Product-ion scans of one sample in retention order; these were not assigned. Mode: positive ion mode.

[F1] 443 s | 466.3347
83.089 86
85.105 79
98.985 55
137.125 58
140.124 62
144.082 157
155.109 82
159.095 137
183.105 62
188.070 86
198.058 99
223.083 62
255.062 82
267.140 106
292.022 62
294.326 363
295.312 79
296.322 62
312.252 72
312.331 171
330.952 55
331.962 72
337.136 55
339.303 140
391.227 65
406.044 79
409.119 103
416.334 72
423.311 103
426.163 92
449.319 150
464.307 137
466.333 999

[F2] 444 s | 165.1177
80.951 92
107.062 150
124.089 999
125.096 61
148.071 69
149.083 77
165.116 507

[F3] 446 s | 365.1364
168.144 65
169.069 65
173.066 59
182.046 59
182.083 53
195.125 68
201.120 87
207.112 103
228.954 68
230.985 96
253.112 68
267.022 81
354.192 90
363.168 81
363.305 90
365.141 999

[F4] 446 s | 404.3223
97.100 48
120.082 999
121.084 86
131.052 74
166.089 913
167.090 134
168.088 67
170.015 62
215.127 55
233.027 60
237.069 57
301.179 41
339.181 48
358.302 38
376.026 55
385.071 60
385.341 38
402.226 62
402.294 45
402.415 60

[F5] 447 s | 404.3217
99.909 52
101.061 37
113.072 39
120.084 587
121.089 144
166.024 31
166.087 999
168.093 39
196.097 33
239.239 74
273.115 59
317.814 37
345.165 33
348.229 37
356.257 50
357.011 48
377.323 55
386.315 35
401.288 31
402.150 44
402.348 31
402.452 55
404.323 149

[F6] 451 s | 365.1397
90.976 247
109.099 89
184.894 55
204.973 58
221.086 79
238.029 82
252.873 86
303.170 76
331.177 58
335.130 100
363.168 76
363.284 69
365.139 999

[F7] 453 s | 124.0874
81.061 10
107.047 17
107.062 19
124.088 999

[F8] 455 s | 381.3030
149.855 58
159.116 58
165.056 53
166.989 60
172.040 44
172.076 42
173.004 55
174.993 58
179.096 58
180.120 67
183.048 82
184.893 44
184.987 47
189.005 64
192.996 42
198.961 80
199.035 100
199.061 47
201.049 42
202.062 40
203.013 38
211.062 44
267.123 44
317.106 53
333.135 44
335.160 55
337.177 40
338.274 38
338.351 73
339.187 64
357.198 209
363.308 38
378.780 38
379.138 49
379.295 44
381.302 999

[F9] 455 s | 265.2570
80.949 76
83.031 99
97.093 79
121.107 76
123.118 117
124.092 93
128.956 47
136.062 67
149.101 76
157.100 82
163.151 96
165.162 47
167.183 70
179.136 61
180.088 73
189.107 70
191.182 93
209.118 47
247.247 73
248.254 166
265.258 999

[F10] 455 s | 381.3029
114.062 17
123.040 46
132.014 18
135.118 23
143.003 31
147.015 38
157.000 19
169.028 23
171.034 20
177.087 30
181.088 26
189.007 40
194.059 17
194.984 27
199.004 20
199.139 20
203.024 20
209.090 22
215.034 23
229.012 23
233.029 19
252.143 22
259.086 20
267.120 20
269.116 18
293.108 19
297.137 19
303.260 18
338.348 26
339.193 39
340.177 19
343.205 34
357.201 46
359.192 43
379.282 32
381.304 999

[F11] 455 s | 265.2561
81.070 59
83.082 95
95.069 43
95.089 59
97.105 52
98.102 63
101.099 57
111.117 52
113.096 41
121.096 39
123.081 39
123.121 116
125.071 59
135.122 91
149.061 41
149.133 84
155.139 54
173.103 68
178.092 48
203.056 52
205.101 57
247.216 95
248.245 48
265.255 999

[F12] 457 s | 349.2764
86.094 42
151.103 40
184.883 48
196.967 38
211.039 42
216.035 32
231.109 57
286.975 32
306.276 52
313.152 46
347.340 81
349.277 999

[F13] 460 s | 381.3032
80.948 40
97.068 40
97.105 43
109.103 60
141.981 53
174.995 70
176.988 48
183.031 70
197.074 130
198.958 68
226.954 53
235.133 60
242.897 60
243.937 70
252.120 53
254.295 48
279.130 73
295.158 48
309.116 53
317.245 58
327.995 58
338.340 40
339.192 90
339.236 53
339.295 40
341.187 60
343.992 88
357.193 53
367.325 58
379.168 68
379.276 48
381.307 999

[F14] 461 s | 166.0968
81.044 37
120.080 32
124.088 999
125.093 53
126.063 44
126.105 35
137.062 32
148.089 129

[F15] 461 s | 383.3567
82.945 68
83.082 76
85.103 62
107.968 93
109.103 999
110.102 119
115.073 54
141.089 51
146.051 57
148.060 62
148.978 59
152.143 48
183.052 91
184.071 57
184.895 68
205.195 93
223.218 65
225.228 85
255.016 68
262.067 68
283.066 93
286.990 71
287.200 68
294.294 51
303.131 68
323.147 51
325.192 68
338.354 198
339.349 74
364.924 65
365.350 139
366.342 59
381.125 74
381.262 57
381.297 555
383.360 68

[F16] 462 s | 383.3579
83.088 63
84.084 38
86.099 72
87.045 40
98.872 63
99.117 57
107.960 63
109.103 999
110.104 36
112.896 53
127.117 207
129.127 38
134.023 51
142.129 40
153.055 63
177.163 61
179.174 57
195.975 42
197.080 42
199.821 42
209.111 57
219.215 34
226.216 44
239.239 40
243.123 40
248.867 34
264.175 44
338.342 86
339.356 55
340.303 44
363.326 65
365.323 72
365.348 99
381.221 44
381.316 124
381.433 57

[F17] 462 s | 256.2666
80.947 35
81.062 42
84.084 102
95.062 46
97.101 44
120.988 37
123.083 44
125.136 44
141.093 33
167.070 75
170.093 33
238.251 51
256.265 999

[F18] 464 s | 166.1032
84.047 88
107.064 44
109.004 45
124.089 942
125.075 49
148.088 72
149.090 93
166.101 999

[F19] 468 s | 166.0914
82.021 69
84.047 55
85.049 96
107.061 94
124.061 122
124.089 999
125.088 255
126.006 51
139.104 48
148.034 64
149.029 73
149.075 53
164.118 55

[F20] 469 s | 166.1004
85.041 42
107.061 39
124.089 999
125.064 41
125.083 67
126.076 32
148.090 67
149.082 43
166.101 708

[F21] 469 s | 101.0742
79.018 70
98.010 159
101.073 999

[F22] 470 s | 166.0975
80.053 51
84.048 100
85.043 48
124.088 868
125.045 35
125.065 51
125.089 36
125.967 39
148.093 51
166.100 999

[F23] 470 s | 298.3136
81.067 70
98.091 64
113.062 76
116.108 97
119.087 54
120.978 82
137.060 61
137.133 85
149.080 76
165.019 51
184.893 127
195.107 64
209.029 64
216.979 82
221.234 64
237.958 54
256.270 197
257.148 97
257.257 73
296.161 82
296.306 139
298.316 999

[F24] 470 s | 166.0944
107.063 35
120.084 34
124.089 999
125.074 196
125.091 175
138.068 48
148.083 76

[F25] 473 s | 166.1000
79.054 29
81.042 86
82.045 33
83.064 57
108.003 22
108.069 31
120.085 32
123.940 21
124.089 653
125.032 29
125.069 47
137.079 20
148.089 56
149.089 22
151.957 30
156.895 38
166.100 999

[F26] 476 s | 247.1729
83.049 96
87.980 82
107.965 82
124.087 999
125.089 123
148.090 65
165.086 86
169.118 72
177.979 55
187.121 79
189.117 89
203.144 110
206.117 116
221.147 92
228.191 86
247.171 263

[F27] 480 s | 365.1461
105.002 425
123.084 510
125.077 553
148.058 468
151.101 510
153.088 531
158.969 999
162.022 382
190.024 361
192.020 489
215.999 510
226.960 361
242.876 553
251.091 617
276.021 702
296.909 340
310.170 404
349.273 872

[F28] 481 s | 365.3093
90.978 999
133.022 380
145.052 400
149.026 819
158.975 400
169.034 320
226.956 859
238.133 839
242.852 340
269.122 480
277.986 340
287.062 380
334.310 400
348.030 439
363.158 719
363.214 619

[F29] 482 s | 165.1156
82.055 52
120.088 61
122.045 55
122.083 58
123.061 101
124.054 117
124.088 999
148.091 378
165.116 624

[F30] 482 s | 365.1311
90.977 999
105.032 436
107.087 327
163.033 363
169.034 291
174.969 309
183.098 309
223.103 400
242.842 291
243.103 381
255.099 363
269.176 436
270.890 291
293.141 418
363.210 872
363.243 690

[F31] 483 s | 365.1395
90.976 95
149.023 58
186.133 55
254.198 60
279.068 73
307.159 53
307.208 43
320.298 43
320.870 50
348.111 60
363.220 50
365.139 999

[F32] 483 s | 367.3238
83.087 59
123.116 64
163.077 46
164.994 50
184.893 110
220.027 48
223.097 42
232.060 92
266.148 107
282.989 35
301.926 39
305.148 48
319.210 37
365.139 655
365.192 90
365.227 59
367.323 999

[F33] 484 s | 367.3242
86.096 74
111.085 46
139.079 68
168.041 154
184.896 71
185.888 51
199.146 60
209.082 71
216.922 77
224.095 49
235.133 68
241.058 86
242.847 49
277.185 51
299.129 63
320.865 60
331.197 74
363.310 60
365.141 999
365.205 128
365.319 54
367.323 462

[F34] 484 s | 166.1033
84.047 66
107.062 69
123.097 63
124.089 999
125.064 40
125.090 114
138.098 58
148.086 106
166.100 869

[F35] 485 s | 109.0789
92.911 69
97.014 89
98.008 82
109.078 999

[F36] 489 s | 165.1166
83.063 83
107.068 73
123.078 40
124.089 999
124.162 33
125.073 92
126.081 42
147.046 79
148.066 44
148.089 81
165.115 507

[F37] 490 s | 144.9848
85.041 190
104.047 127
115.041 32
121.937 59
121.968 999
122.970 33
123.970 36
131.961 53
144.984 337

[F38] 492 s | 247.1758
96.047 36
124.089 999
125.092 132
165.117 174
174.131 32
192.969 48
200.118 58
206.123 34

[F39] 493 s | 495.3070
86.098 54
90.966 54
117.091 87
121.105 69
123.084 54
157.119 48
158.132 54
167.034 72
184.897 48
209.080 69
226.958 123
229.057 57
240.278 69
276.065 72
283.113 54
288.171 51
295.929 63
317.875 93
324.272 87
327.062 84
362.206 84
368.243 63
388.862 54
401.219 69
404.748 54
419.394 66
443.447 60
445.769 105
451.941 63
458.986 66
462.289 69
479.901 72
492.182 54
493.235 87
493.552 60
495.306 999

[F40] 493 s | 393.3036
113.138 112
126.077 49
149.028 999
150.030 135
158.965 112
159.001 66
170.014 66
171.122 55
189.164 77
210.896 44
225.021 88
235.173 66
249.222 44
279.165 137
281.137 44
322.903 49
339.346 77
376.357 52
377.293 77
391.205 58

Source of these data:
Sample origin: Homo sapiens
Acquired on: impact
Study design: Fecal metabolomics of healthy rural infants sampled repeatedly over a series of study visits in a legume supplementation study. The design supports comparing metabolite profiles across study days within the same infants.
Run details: clinical group: healthy; extract: ethanol-water (9:1); time: day 2; method: C18 reverse phase, ESI positive, Maxis Impact HD; material: feces
Dataset: Malawi Legume Study
Keywords: Stool, metabolomics
